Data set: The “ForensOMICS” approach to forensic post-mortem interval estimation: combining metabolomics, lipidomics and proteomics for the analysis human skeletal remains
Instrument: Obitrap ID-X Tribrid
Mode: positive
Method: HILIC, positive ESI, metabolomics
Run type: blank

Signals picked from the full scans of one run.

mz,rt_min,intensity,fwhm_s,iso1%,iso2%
257.977,12.95,2.8e4,12,-,-
318.937,12.95,2.6e4,8,-,-
524.451,12.95,2.6e4,53,-,-
334.914,12.95,2.5e4,41,-,-
305.156,12.95,2.4e4,7,-,-
901.624,12.95,2.4e4,26,-,-
123.040,12.96,4.9e4,7,-,-
155.030,12.96,4.0e4,11,-,-
265.015,12.96,2.8e4,7,-,-
229.958,12.97,2.6e4,13,-,-
132.014,12.97,2.6e4,9,-,-
539.383,12.98,2.9e4,9,-,-
861.669,12.98,2.4e4,62,-,-
583.409,12.99,2.6e4,18,-,-
378.358,12.99,2.5e4,78,-,-
278.900,13.00,3.2e4,10,-,-
228.924,13.02,3.0e4,14,-,-
370.736,13.03,3.5e4,21,-,-
524.708,13.03,2.6e4,33,-,-
596.377,13.03,2.6e4,29,-,-
638.972,13.04,2.5e4,59,-,-
611.387,13.06,3.1e4,11,-,-
819.509,13.08,3.3e4,5,-,-
509.698,13.09,2.3e4,23,-,-
626.062,13.11,2.5e4,9,-,-
494.812,13.13,9.0e4,3,-,-
511.327,13.14,2.8e4,32,-,-
844.084,13.15,2.5e4,8,-,-
524.373,13.15,2.3e4,6,-,-
611.052,13.16,2.8e4,24,-,-
814.575,13.17,3.4e4,17,-,-
902.125,13.18,2.6e4,8,-,-
262.887,13.20,4.5e4,24,-,-
297.897,13.22,3.3e4,26,-,-
149.059,13.22,2.3e4,52,-,-
164.920,13.28,6.3e4,34,-,-
819.509,13.28,2.7e4,24,-,-
121.966,13.30,1.2e5,67,-,-
599.881,13.30,2.4e4,74,-,-
563.737,13.31,3.3e4,23,-,-
287.861,13.31,2.7e4,25,-,-
536.403,13.31,2.4e4,9,-,-
489.314,13.32,2.4e4,35,-,-
284.869,13.32,2.3e4,23,-,-
478.974,13.33,4.1e4,15,-,-
519.042,13.33,3.9e4,12,-,-
580.429,13.33,3.1e4,29,-,-
511.327,13.33,2.6e4,28,-,-
568.399,13.33,2.5e4,6,130,-
843.582,13.34,2.7e4,19,-,-
479.309,13.38,3.6e4,20,-,-
629.469,13.39,2.8e4,11,-,-
797.496,13.39,2.8e4,30,-,-
920.686,13.39,2.6e4,20,-,-
753.471,13.40,4.7e4,5,-,-
294.878,13.40,4.3e4,29,-,-
534.052,13.42,5.0e4,9,-,-
778.546,13.42,2.4e4,12,-,-
275.888,13.43,5.8e4,2,-,-
140.961,13.43,2.9e4,16,-,-
430.792,13.43,2.7e4,12,-,-
788.608,13.43,2.3e4,43,-,-
402.233,13.44,2.3e4,29,-,-
464.373,13.45,5.9e4,34,29,-
553.725,13.45,3.1e4,12,95,-
775.985,13.45,3.0e4,11,-,-
184.985,13.46,1.8e5,3,-,-
139.988,13.46,1.2e5,3,-,-
143.959,13.46,7.1e4,4,-,-
186.981,13.46,7.0e4,3,-,-
140.995,13.46,6.4e4,3,-,-
161.969,13.46,6.3e4,4,-,-
141.983,13.46,4.4e4,5,-,-
145.954,13.46,3.9e4,3,-,-
622.103,13.49,3.2e4,11,-,-
593.088,13.49,2.3e4,8,-,-
534.311,13.49,2.3e4,6,-,-
372.223,13.50,2.5e4,67,-,-
467.301,13.50,2.3e4,12,-,-
288.921,13.51,7.5e4,24,-,-
362.866,13.51,3.7e4,9,-,-
245.935,13.51,2.6e4,24,-,-
222.919,13.54,3.9e4,28,-,-
226.891,13.55,5.8e4,31,-,-
424.836,13.57,3.3e4,9,-,-
611.053,13.57,2.6e4,8,-,-
596.377,13.58,3.7e4,5,-,-
464.430,13.58,2.8e4,23,-,-
832.634,13.58,2.5e4,7,-,-
534.386,13.58,2.5e4,14,-,-
179.035,13.60,3.0e4,9,-,-
597.046,13.60,2.7e4,4,-,-
464.299,13.61,3.1e4,40,-,-
494.811,13.62,7.8e4,3,-,-
471.795,13.62,4.5e4,6,-,-
200.184,13.63,2.8e4,12,-,-
636.780,13.63,2.3e4,10,-,-
528.406,13.64,2.6e4,4,-,-
265.903,13.64,2.5e4,24,-,-
568.734,13.65,3.1e4,9,-,-
582.036,13.66,3.0e4,12,-,-
323.931,13.66,2.6e4,28,-,-
284.890,13.67,2.6e4,35,-,-
300.915,13.68,6.0e4,42,-,-
391.859,13.68,4.7e4,26,-,-
318.876,13.68,4.3e4,24,-,-
458.856,13.68,3.5e4,22,-,-
218.910,13.68,3.3e4,20,-,-
163.002,13.68,3.0e4,24,-,-
591.760,13.68,2.5e4,20,-,-
302.900,13.68,2.4e4,39,-,-
622.104,13.68,2.3e4,5,-,-
129.981,13.69,6.6e4,25,-,-
125.992,13.69,5.0e4,16,-,-
173.461,13.69,3.5e4,6,-,-
184.985,13.70,9.3e4,3,-,-
139.988,13.70,7.0e4,4,-,-
239.966,13.70,5.1e4,30,-,-
186.981,13.70,4.0e4,8,-,-
140.996,13.70,3.8e4,4,-,-
143.959,13.70,3.7e4,4,-,-
161.969,13.70,3.6e4,8,-,-
141.983,13.70,2.3e4,6,-,-
144.992,13.71,6.8e4,22,-,-
185.023,13.71,6.4e4,30,-,-
646.779,13.71,4.3e4,19,-,-
171.005,13.71,3.3e4,19,-,-
273.954,13.72,1.5e5,19,-,-
250.938,13.72,1.4e5,19,-,-
129.979,13.72,1.3e5,20,-,-
162.007,13.72,8.7e4,30,-,-
578.791,13.72,4.8e4,20,-,-
610.748,13.72,4.6e4,16,-,-
154.005,13.72,3.0e4,10,-,-
257.977,13.72,2.5e4,31,-,-
372.223,13.72,2.4e4,10,-,-
640.535,13.72,2.4e4,52,-,-
385.902,13.73,1.5e5,17,-,-
112.978,13.73,8.2e4,20,-,-
448.834,13.73,7.0e4,22,-,-
307.906,13.73,6.7e4,28,-,-
864.705,13.73,2.6e4,10,-,-
412.863,13.74,2.0e5,33,-,-
604.791,13.74,1.4e5,15,12,-
236.921,13.74,4.3e4,16,-,-
259.937,13.74,4.3e4,15,-,-
478.826,13.74,2.9e4,16,-,-
708.749,13.74,2.6e4,15,-,-
596.712,13.74,2.5e4,16,-,-
256.947,13.75,4.7e4,20,-,-
480.790,13.75,3.5e4,20,-,-
127.990,13.75,2.8e4,18,-,-
542.820,13.76,1.4e5,22,-,-
102.970,13.76,1.3e5,34,-,-
492.844,13.76,4.7e4,16,-,-
336.886,13.76,3.8e4,16,-,-
147.989,13.76,3.8e4,22,-,-
740.705,13.76,3.4e4,16,-,-
236.985,13.76,2.6e4,22,-,-
734.748,13.77,6.9e4,13,-,-
516.821,13.77,6.6e4,31,-,-
386.864,13.77,6.1e4,48,-,-
173.458,13.77,4.3e4,5,-,-
380.897,13.77,4.2e4,19,-,-
802.735,13.77,4.1e4,12,-,-
822.071,13.77,2.4e4,11,-,-
672.778,13.78,7.0e4,17,-,-
316.914,13.78,4.8e4,23,-,-
610.807,13.78,4.2e4,30,-,-
498.800,13.78,3.9e4,17,-,-
430.873,13.78,3.6e4,26,-,-
303.883,13.78,3.5e4,12,-,-
519.042,13.78,3.3e4,12,-,-
475.837,13.78,3.2e4,10,-,-
328.011,13.78,2.7e4,40,-,-
652.734,13.78,2.5e4,16,-,-
461.803,13.79,4.8e4,15,-,-
125.980,13.79,3.4e4,8,-,-
521.816,13.79,3.3e4,16,-,-
405.846,13.79,3.1e4,28,-,-
740.765,13.79,2.9e4,24,-,-
616.764,13.79,2.7e4,41,-,-
305.157,13.80,2.8e4,22,-,-
593.088,13.81,2.4e4,13,-,-
538.344,13.81,2.3e4,6,-,-
548.777,13.81,5.2e4,18,-,-
275.887,13.81,4.9e4,19,-,-
687.432,13.82,4.3e4,6,-,-
678.734,13.82,2.5e4,30,-,-
905.694,13.82,2.4e4,5,-,-
418.819,13.83,3.8e4,57,-,-
368.843,13.83,3.5e4,25,-,-
524.708,13.83,3.1e4,4,-,-
607.094,13.83,2.6e4,14,-,-
177.948,13.84,3.9e4,29,-,-
167.016,13.84,3.1e4,15,-,-
880.113,13.84,2.4e4,11,-,-
581.702,13.85,3.2e4,10,67,-
350.832,13.85,2.3e4,25,-,-
480.850,13.87,8.6e4,48,-,-
325.916,13.87,4.9e4,41,-,-
409.869,13.87,2.9e4,30,-,-
756.533,13.87,2.4e4,17,-,-
788.608,13.87,2.3e4,47,-,-
177.957,13.88,2.5e4,33,-,-
529.790,13.89,3.6e4,26,-,-
578.413,13.90,2.3e4,7,-,-
775.483,13.91,3.6e4,9,-,-
553.724,13.92,2.6e4,15,-,-
570.457,13.93,2.4e4,15,-,-
173.459,13.97,4.5e4,5,-,-
167.016,13.97,2.8e4,6,-,-
454.851,13.98,4.0e4,67,-,-
814.574,13.98,3.1e4,4,-,-
399.833,13.98,2.4e4,37,-,-
261.131,14.00,3.3e4,26,-,-
349.183,14.00,2.6e4,22,-,-
445.288,14.00,2.4e4,6,-,-
843.582,14.02,2.3e4,17,93,-
563.737,14.06,3.1e4,8,-,-
554.058,14.06,2.8e4,10,-,-
636.444,14.06,2.5e4,4,-,-
727.024,14.06,2.4e4,6,-,-
568.399,14.06,2.3e4,12,-,-
660.985,14.08,2.7e4,8,-,-
157.049,14.08,2.6e4,22,-,-
491.875,14.08,2.5e4,21,-,-
592.390,14.08,2.3e4,43,-,-
822.071,14.10,2.4e4,8,-,-
592.419,14.12,4.0e4,9,-,-
797.998,14.12,3.4e4,6,-,-
494.811,14.12,2.6e4,9,-,-
265.903,14.12,2.5e4,21,-,-
820.011,14.13,2.9e4,4,-,-
622.104,14.13,2.7e4,18,-,-
611.052,14.14,2.4e4,11,-,-
173.461,14.16,4.8e4,12,-,-
607.429,14.16,2.7e4,17,-,-
303.883,14.17,3.7e4,7,-,-
539.383,14.18,2.5e4,22,-,-
821.568,14.20,2.6e4,22,-,-
705.011,14.24,2.7e4,34,-,-
753.972,14.24,2.5e4,16,-,-
552.483,14.24,2.3e4,20,-,-
121.966,14.28,1.3e5,8,-,-
797.496,14.28,2.6e4,40,-,-
511.327,14.32,2.8e4,30,-,-
464.299,14.32,2.6e4,9,-,-
756.533,14.32,2.4e4,12,-,-
687.933,14.34,3.4e4,8,-,-
553.724,14.34,2.5e4,13,-,-
727.024,14.35,2.8e4,22,-,-
596.377,14.39,2.9e4,12,-,-
607.457,14.40,2.6e4,5,-,-
611.052,14.40,2.5e4,7,-,-
423.275,14.41,2.3e4,20,-,-
173.460,14.42,2.9e4,6,-,-
508.325,14.43,5.1e4,3,-,-
464.299,14.47,2.3e4,7,-,-
121.966,14.48,1.3e5,13,-,-
756.533,14.49,2.4e4,4,-,-
858.601,14.52,2.4e4,18,-,-
415.254,14.53,2.4e4,14,-,-
173.460,14.56,3.2e4,10,-,-
611.053,14.56,2.7e4,5,-,-
549.062,14.56,2.6e4,16,-,-
563.736,14.58,2.3e4,10,-,-
568.734,14.61,2.5e4,9,-,-
315.880,14.66,2.5e4,30,-,-
578.413,14.68,3.2e4,5,-,-
756.533,14.70,2.6e4,20,-,-
494.811,14.71,2.5e4,4,-,-
660.985,14.73,2.6e4,18,-,-
596.712,14.79,2.4e4,22,-,-
563.736,14.82,2.6e4,16,-,-
821.569,14.82,2.6e4,17,-,-
408.368,14.84,2.5e4,70,-,-
470.368,14.86,2.4e4,10,-,-
479.309,14.88,2.7e4,14,-,-
